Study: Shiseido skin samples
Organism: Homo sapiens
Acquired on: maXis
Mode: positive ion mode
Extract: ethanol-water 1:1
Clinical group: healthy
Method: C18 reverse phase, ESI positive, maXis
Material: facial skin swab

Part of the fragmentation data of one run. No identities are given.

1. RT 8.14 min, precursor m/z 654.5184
89.0630/28;101.0587/23;163.1490/27;211.1313/25
247.2431/30;249.0733/22;311.2941/100;332.8029/29
520.8586/38;558.4113/26;562.7651/25;605.4119/23
651.1716/23;654.5247/68

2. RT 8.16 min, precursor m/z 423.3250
158.9939/21;173.0112/21;231.1745/28;314.8356/18
322.3036/21;340.8404/24;342.8442/31;350.2021/27
376.9020/19;378.8685/20;380.8609/21;413.2764/24
419.2621/20;423.3311/100

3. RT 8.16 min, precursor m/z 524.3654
115.1108/38;173.1520/100;211.1246/32;230.0860/40
311.2918/65;329.1663/27;368.9920/32;407.3024/31
434.3486/28;463.7824/28;498.4869/40;504.3339/30
522.3052/41;522.4134/32

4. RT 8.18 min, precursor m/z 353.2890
117.0765/100;190.1343/65;200.9243/69;240.9138/51
269.0286/11;281.0873/74;288.8554/52;300.8989/93
308.8991/50;313.2870/72;331.3089/91;333.3008/71
351.2058/81;351.2561/81

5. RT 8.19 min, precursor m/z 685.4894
195.0155/5;331.1749/5;348.1363/4;377.2190/3
503.3341/3;618.7162/3;636.7194/4;639.7225/3
644.7432/4;648.7466/3;671.4019/5;682.5868/4
683.9750/4;685.4865/100

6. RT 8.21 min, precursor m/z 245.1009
116.9738/22;124.0862/15;176.1191/23;215.0896/11
222.1560/18;226.2136/16;245.1012/100

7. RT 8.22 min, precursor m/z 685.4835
324.9947/5;353.2961/6;389.2549/5;452.9955/6
457.8514/8;460.8224/4;471.2672/4;534.6566/6
604.9946/5;621.2804/5;629.3939/6;662.9483/5
664.6542/4;685.4838/100

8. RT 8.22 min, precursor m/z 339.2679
180.1430/16;294.8606/12;337.3114/10;339.2721/100

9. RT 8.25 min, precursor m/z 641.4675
134.0039/9;425.2521/13;431.8097/8;460.8205/12
533.7828/11;535.4330/11;596.8428/11;616.3423/10
620.7040/8;623.9420/10;638.9274/9;639.4517/13
639.4893/9;641.4581/100

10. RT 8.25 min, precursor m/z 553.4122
184.8912/10;205.9230/7;240.1725/7;273.1833/6
282.8230/7;295.8938/7;300.2957/8;320.9166/7
345.2305/5;417.2484/7;461.4254/4;532.3340/5
536.7776/9;553.4050/100

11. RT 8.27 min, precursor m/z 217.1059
193.9813/14;200.9192/5;200.9513/1;217.1058/100

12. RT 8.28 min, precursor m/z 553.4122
115.1196/82;117.0963/41;157.1206/63;240.9227/57
257.1254/46;308.2151/38;377.2264/59;385.1770/50
429.8749/54;443.3079/50;528.0033/100;536.9978/41
551.4142/38;551.6322/49

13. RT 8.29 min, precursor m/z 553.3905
115.1112/14;198.1477/9;221.1508/9;352.7966/8
398.8296/11;485.3425/9;491.7900/8;524.0638/9
527.9980/11;529.0240/12;529.0970/10;537.0323/17
551.4933/10;553.3832/100

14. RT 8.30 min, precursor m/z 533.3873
258.9277/56;281.2044/86;297.1061/77;326.0062/100
329.2413/36;355.0053/46;371.3192/91;500.8474/67
513.2713/68;526.8049/83;530.4648/47;531.1016/36
531.3539/35;531.8719/68

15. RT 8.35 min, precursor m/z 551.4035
115.1139/96;117.9634/58;125.1297/58;173.1565/100
302.2164/71;311.2165/64;390.8205/44;447.2808/41
451.8117/43;472.8458/59;526.9524/73;537.0019/51
542.4525/48;548.4823/44

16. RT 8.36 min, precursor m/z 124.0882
123.0914/19;123.3321/1;124.0395/11;124.0863/100

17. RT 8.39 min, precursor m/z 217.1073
216.0916/13;217.1061/100

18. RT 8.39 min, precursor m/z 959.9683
171.1382/34;604.7580/29;717.3452/28;751.6786/38
786.0466/30;877.6305/29;879.6374/30;894.1085/26
919.6963/38;927.8963/44;956.1330/43;957.0491/37
957.2499/38;959.9700/100

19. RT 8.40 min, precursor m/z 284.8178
143.1423/44;174.8640/32;194.8707/42;240.9124/56
262.8808/35;263.8933/35;279.9003/48;283.2991/100

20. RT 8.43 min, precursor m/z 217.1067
80.9503/5;142.0492/5;174.9212/5;194.9561/5
200.9229/6;217.1049/100

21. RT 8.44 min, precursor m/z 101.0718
99.5293/16;101.0714/100

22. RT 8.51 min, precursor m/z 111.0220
88.0061/100

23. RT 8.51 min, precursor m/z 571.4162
115.1122/59;173.1536/100;173.1809/14;214.1609/19
233.1748/37;272.1923/26;292.2240/18;313.1924/15
347.2854/34;508.8256/14;535.4418/19;559.3979/18
569.3516/15;569.3943/25

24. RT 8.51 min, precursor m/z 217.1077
190.0895/10;200.9232/22;217.1046/100

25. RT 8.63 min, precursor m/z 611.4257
81.0301/8;180.9950/8;221.8584/6;292.2289/5
299.0524/6;310.2291/8;380.2376/4;381.9553/5
405.3471/6;484.7524/5;566.9145/4;592.7641/4
602.4293/5;611.4268/100

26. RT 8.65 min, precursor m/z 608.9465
115.1156/100;173.1557/98;233.1774/32;243.1857/45
268.9126/30;290.8622/38;300.8398/33;311.2273/30
388.2572/32;389.2525/35;461.7551/30;520.7527/31
557.7484/31;608.9501/41

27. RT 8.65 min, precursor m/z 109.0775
108.0808/44;109.0800/100

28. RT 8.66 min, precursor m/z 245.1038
124.0887/100;178.1048/44;180.9533/62

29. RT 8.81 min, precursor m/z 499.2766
182.8888/9;227.1530/7;284.8243/11;285.8153/6
314.9825/7;343.7942/9;344.8005/6;344.8566/9
466.7502/7;468.8297/7;482.8324/11;496.9809/7
497.3952/8;499.2744/100

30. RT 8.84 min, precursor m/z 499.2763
140.0721/17;235.9713/13;284.8165/18;300.8856/12
307.1191/15;320.8296/15;322.8732/14;391.8543/17
420.8346/17;433.7390/16;436.8643/16;438.8180/11
480.8254/17;499.2734/100

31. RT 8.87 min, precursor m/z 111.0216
101.0145/100

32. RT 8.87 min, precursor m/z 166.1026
110.0837/69;124.1051/82;125.0821/100

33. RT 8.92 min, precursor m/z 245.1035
160.0840/7;202.8666/13;226.2584/10;245.1012/100

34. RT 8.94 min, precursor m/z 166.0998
124.0849/100;125.0800/40;148.0919/35;166.1035/83

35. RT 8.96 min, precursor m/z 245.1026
112.1455/33;124.0910/23;156.9915/18;178.0875/20
202.1340/14;245.1040/100

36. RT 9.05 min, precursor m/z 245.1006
200.1178/25;229.1102/17;245.0992/100

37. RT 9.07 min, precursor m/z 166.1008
123.0925/33;124.0869/100;124.9941/14;126.0901/39
131.0015/29;166.0993/38

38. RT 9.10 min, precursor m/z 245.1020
107.9713/12;136.1139/7;186.8914/8;188.0405/8
215.1224/7;243.0017/4;245.0991/100

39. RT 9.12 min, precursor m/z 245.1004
107.9643/14;108.0101/2;175.9515/10;177.0509/21
245.1015/100

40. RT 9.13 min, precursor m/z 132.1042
86.0964/74;99.5185/19;108.5099/20;109.5184/30
110.4522/8;132.1025/100

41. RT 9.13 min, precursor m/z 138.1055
137.0757/50;137.1051/44;138.0526/34;138.1042/100

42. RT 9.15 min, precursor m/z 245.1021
107.9710/27;124.0968/9;148.8263/18;186.1046/21
200.8757/4;204.1069/28;206.1371/18;245.1018/100

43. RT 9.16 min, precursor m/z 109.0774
109.0792/100

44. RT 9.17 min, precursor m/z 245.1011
107.9656/38;139.0980/17;228.1122/15;245.1008/100

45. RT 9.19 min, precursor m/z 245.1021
124.0871/14;158.9641/30;184.8987/16;200.8661/15
203.1328/21;245.0988/100

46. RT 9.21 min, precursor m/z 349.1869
129.0057/15;208.9578/5;302.8713/9;331.3220/14
347.1221/10;347.1729/4;347.2149/11;349.1893/100

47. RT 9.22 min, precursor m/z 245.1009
90.9793/24;108.9838/16;124.0870/33;125.9759/18
158.9628/10;175.9500/25;176.9337/15;203.1317/16
245.0986/100

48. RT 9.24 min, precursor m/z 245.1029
124.0871/73;204.0712/41;226.1849/25;245.1011/100

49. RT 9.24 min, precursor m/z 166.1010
124.0846/30;125.0923/14;126.0988/15;166.0986/100

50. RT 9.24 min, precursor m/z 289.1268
135.0121/10;175.0394/14;202.9333/6;222.9724/11
244.8769/3;289.1257/100

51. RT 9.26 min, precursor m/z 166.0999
120.0868/16;124.0751/12;125.0823/14;166.0994/100

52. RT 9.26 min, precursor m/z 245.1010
204.1069/16;205.1295/13;229.1127/17;245.1006/100

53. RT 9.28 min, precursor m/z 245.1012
124.0865/19;233.2451/3;245.0990/100

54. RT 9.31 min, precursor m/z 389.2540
322.8410/3;322.8637/3;340.8694/31;342.8391/12
387.2304/65;387.2682/26;389.2509/100

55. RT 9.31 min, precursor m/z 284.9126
82.9429/60;200.9270/61;203.8561/53;216.9240/61
222.9040/100;240.9122/92;263.9072/74;279.8642/62
281.9070/57

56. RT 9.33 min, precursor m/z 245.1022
91.9781/15;149.0677/14;188.1216/17;245.1038/100

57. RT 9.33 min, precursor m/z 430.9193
90.9771/24;158.9625/21;226.9510/100;246.0746/14
255.1458/14;278.9011/21;279.9045/29;316.8572/9
362.9608/19;385.3708/17;385.4653/10;386.8760/24
429.2542/24;429.2878/24

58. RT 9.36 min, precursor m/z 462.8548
226.9551/100;294.9388/26;296.8663/24;346.7943/14
347.9262/16;398.8518/11;414.2501/28;417.2582/18
447.3975/22;460.3806/9;461.2535/18

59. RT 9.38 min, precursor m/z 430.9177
176.9778/46;226.9514/100;227.9730/22;242.0138/17
249.0825/19;294.9501/24;304.9740/23;322.8625/37
361.8581/19;364.1961/20;368.8947/20;388.1549/22
428.9953/21;429.2300/22

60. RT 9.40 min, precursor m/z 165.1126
83.0611/100;124.0889/61;125.1073/76
